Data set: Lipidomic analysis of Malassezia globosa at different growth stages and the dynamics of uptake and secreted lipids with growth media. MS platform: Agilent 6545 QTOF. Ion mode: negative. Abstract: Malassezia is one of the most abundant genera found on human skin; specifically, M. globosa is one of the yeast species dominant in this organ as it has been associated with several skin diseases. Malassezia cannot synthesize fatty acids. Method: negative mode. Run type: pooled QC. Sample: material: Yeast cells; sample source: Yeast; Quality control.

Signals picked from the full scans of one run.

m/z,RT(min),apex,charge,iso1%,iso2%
755.625,26.97,2.5e3,-,-,-
769.622,26.97,1.5e3,-,-,-
458.316,26.97,1.2e3,-,-,-
186.956,26.98,1.2e3,-,-,-
417.323,26.98,3.2e3,-,-,-
825.631,26.99,2.1e3,-,-,-
557.369,26.99,1.5e3,-,-,-
824.632,27.00,1.0e3,-,-,-
556.373,27.00,1.0e3,-,-,-
133.923,27.01,1.1e3,-,-,-
826.632,27.01,1.1e3,-,-,-
416.325,27.02,1.7e3,-,-,-
339.201,27.03,2.8e3,-,-,-
265.148,27.03,1.6e3,-,-,-
428.307,27.03,1.1e3,-,-,-
116.928,27.03,2.6e3,-,-,-
335.013,27.03,1.2e3,-,-,-
503.324,27.04,1.3e3,-,-,-
460.333,27.05,1.1e3,-,-,-
429.304,27.06,2.3e3,1,38,-
472.316,27.06,1.7e3,-,-,-
147.064,27.06,1.1e3,-,-,-
559.327,27.06,1.4e3,-,-,-
102.005,27.06,1.4e3,-,-,-
158.975,27.07,1.3e3,-,-,-
505.318,27.08,1.4e3,-,-,-
462.314,27.09,3.2e3,-,-,-
103.002,27.09,3.1e3,-,-,-
112.006,27.09,1.3e3,-,-,-
502.323,27.09,1.3e3,-,-,-
458.319,27.09,1.0e3,-,-,-
531.318,27.09,2.8e3,1,55,43
530.321,27.09,2.0e3,-,-,-
488.356,27.09,1.1e3,-,-,-
517.321,27.11,1.9e3,1,36,36
463.320,27.11,1.5e3,-,-,-
246.065,27.11,1.2e3,-,-,-
104.001,27.12,2.5e3,-,-,-
503.321,27.12,1.2e3,-,-,-
504.321,27.12,1.1e3,-,-,-
142.925,27.13,1.4e3,-,-,-
513.329,27.13,1.5e3,-,-,-
475.309,27.13,1.3e3,-,-,-
490.322,27.14,1.9e3,-,-,-
516.324,27.15,3.2e3,-,-,-
218.928,27.15,1.8e3,-,-,-
156.014,27.15,1.1e3,-,-,-
157.015,27.16,2.5e3,-,-,-
248.961,27.17,1.1e3,-,-,-
116.921,27.17,1.3e3,-,-,-
247.062,27.20,1.2e3,-,-,-
201.056,27.20,1.1e3,-,-,-
463.320,27.21,1.1e3,-,-,-
147.009,27.22,2.4e3,-,-,-
234.026,27.23,1.1e3,-,-,-
156.014,27.25,1.1e3,-,-,-
128.999,27.26,1.1e3,-,-,-
187.003,27.28,1.9e3,-,-,-
218.033,27.28,1.1e3,-,-,-
190.019,27.28,1.2e3,-,-,-
129.021,27.29,1.9e3,-,-,-
233.009,27.29,1.9e3,-,-,-
114.936,27.29,1.5e3,-,-,-
149.004,27.30,2.9e3,-,-,-
161.004,27.31,2.4e3,-,-,-
177.001,27.31,1.2e3,-,-,-
176.020,27.32,2.2e3,-,-,-
174.007,27.34,3.0e3,-,-,-
148.008,27.34,2.4e3,-,-,-
193.012,27.35,1.7e3,-,-,-
204.017,27.36,3.2e3,-,-,-
175.004,27.36,2.8e3,-,-,-
235.023,27.36,1.1e3,-,-,-
232.013,27.36,1.6e3,-,-,-
191.017,27.37,1.3e3,-,-,-
207.010,27.38,1.6e3,-,-,-
247.025,27.38,1.2e3,-,-,-
150.004,27.38,1.1e3,-,-,-
249.021,27.39,1.6e3,-,-,-
186.007,27.41,1.8e3,-,-,-
202.019,27.42,3.0e3,-,-,-
201.022,27.43,1.4e3,-,-,-
246.026,27.44,1.2e3,-,-,-
175.022,27.46,1.8e3,-,-,-
248.024,27.48,1.3e3,-,-,-
146.012,27.48,1.3e3,-,-,-
221.025,27.49,2.0e3,-,-,-
109.041,27.49,1.1e3,-,-,-
206.014,27.50,1.5e3,-,-,-
218.032,27.50,1.2e3,-,-,-
219.030,27.50,1.5e3,-,-,-
223.027,27.50,1.5e3,-,-,-
192.015,27.52,1.4e3,-,-,-
179.013,27.53,2.0e3,-,-,-
220.027,27.56,2.2e3,-,-,-
223.024,27.60,1.6e3,-,-,-
177.017,27.60,2.2e3,-,-,-
107.013,27.63,1.2e3,-,-,-
182.988,27.64,1.4e3,-,-,-
174.024,27.64,1.2e3,-,-,-
223.022,27.65,1.5e3,-,-,-
160.008,27.69,2.2e3,-,-,-
153.016,27.71,1.6e3,-,-,-
223.019,27.72,1.2e3,-,-,-
152.019,27.73,1.3e3,-,-,-
109.041,27.75,1.3e3,-,-,-
222.024,27.76,1.8e3,-,-,-
249.022,27.77,1.4e3,-,-,-
264.034,27.78,1.0e3,-,-,-
223.022,27.80,1.5e3,-,-,-
225.795,27.81,1.5e3,-,-,-
119.025,27.82,1.3e3,-,-,-
175.023,27.83,1.2e3,-,-,-
127.897,27.89,1.2e3,-,-,-
116.025,27.93,1.4e3,-,-,-
180.924,27.96,1.1e3,-,-,-
130.996,28.08,1.3e3,-,-,-
152.019,28.09,1.2e3,-,-,-
205.014,28.11,1.6e3,-,-,-
107.025,28.13,1.2e3,-,-,-
174.828,28.17,1.4e3,-,-,-
107.026,28.19,1.6e3,-,-,-
283.265,28.25,3.0e3,-,-,-
109.041,28.26,1.1e3,-,-,-
172.830,28.29,2.4e3,-,-,-
221.800,28.30,1.3e3,-,-,-
182.989,28.31,1.9e3,-,-,-
223.798,28.34,2.1e3,-,-,-
223.020,28.34,1.3e3,-,-,-
119.025,28.36,1.2e3,-,-,-
114.936,28.36,1.4e3,-,-,-
138.860,28.43,1.1e3,-,-,-
160.007,28.44,1.3e3,-,-,-
151.021,28.45,1.5e3,-,-,-
104.997,28.47,1.4e3,-,-,-
157.871,28.48,1.1e3,-,-,-
127.897,28.49,1.2e3,-,-,-
223.023,28.49,1.2e3,-,-,-
109.008,28.54,1.3e3,-,-,-
134.008,28.55,3.0e3,-,-,-
171.831,28.55,2.4e3,-,-,-
108.012,28.56,1.2e3,-,-,-
222.023,28.59,1.5e3,-,-,-
199.018,28.60,1.1e3,-,-,-
163.908,28.61,1.0e3,-,-,-
224.019,28.62,1.1e3,-,-,-
179.013,28.64,2.3e3,-,-,-
223.019,28.67,1.5e3,-,-,-
154.015,28.70,1.6e3,-,-,-
109.041,28.73,1.5e3,-,-,-
174.956,28.75,1.4e3,-,-,-
160.008,28.75,1.2e3,-,-,-
104.997,28.76,1.6e3,-,-,-
111.004,28.76,1.3e3,-,-,-
223.020,28.78,1.7e3,-,-,-
155.874,28.79,1.8e3,-,-,-
225.796,28.79,1.4e3,-,-,-
109.008,28.80,1.2e3,-,-,-
221.025,28.85,1.4e3,-,-,-
178.016,28.89,2.0e3,-,-,-
155.012,28.91,2.0e3,-,-,-
205.014,28.91,1.4e3,-,-,-
111.005,28.95,1.4e3,-,-,-
109.009,28.95,1.3e3,-,-,-
116.025,28.96,1.7e3,-,-,-
130.017,28.97,1.7e3,-,-,-
805.986,28.97,1.2e3,-,-,-
153.016,28.98,2.8e3,-,-,-
168.836,28.98,2.1e3,-,-,-
207.011,29.00,1.3e3,-,-,-
311.169,29.02,1.3e3,-,-,-
109.041,29.07,1.5e3,-,-,-
146.961,29.07,1.2e3,-,-,-
163.908,29.09,1.1e3,-,-,-
223.020,29.14,1.6e3,-,-,-
181.010,29.14,1.1e3,-,-,-
220.028,29.26,1.3e3,-,-,-
152.019,29.27,1.6e3,-,-,-
174.956,29.28,1.4e3,-,-,-
223.021,29.31,1.5e3,-,-,-
176.020,29.31,1.4e3,-,-,-
223.019,29.35,1.3e3,-,-,-
107.025,29.36,1.3e3,-,-,-
166.907,29.47,1.1e3,-,-,-
174.828,29.48,1.2e3,-,-,-
107.025,29.50,1.5e3,-,-,-
116.026,29.53,1.4e3,-,-,-
181.010,29.57,1.2e3,-,-,-
151.021,29.59,1.0e3,-,-,-
177.017,29.61,2.0e3,-,-,-
132.021,29.65,1.2e3,-,-,-
154.015,29.77,1.1e3,-,-,-
206.013,29.78,1.1e3,-,-,-
109.009,29.78,1.1e3,-,-,-
109.041,29.79,1.3e3,-,-,-
225.796,29.79,1.2e3,-,-,-
182.988,29.80,1.8e3,-,-,-
171.831,29.83,2.0e3,-,-,-
151.021,29.83,1.0e3,-,-,-
220.028,29.85,1.6e3,-,-,-
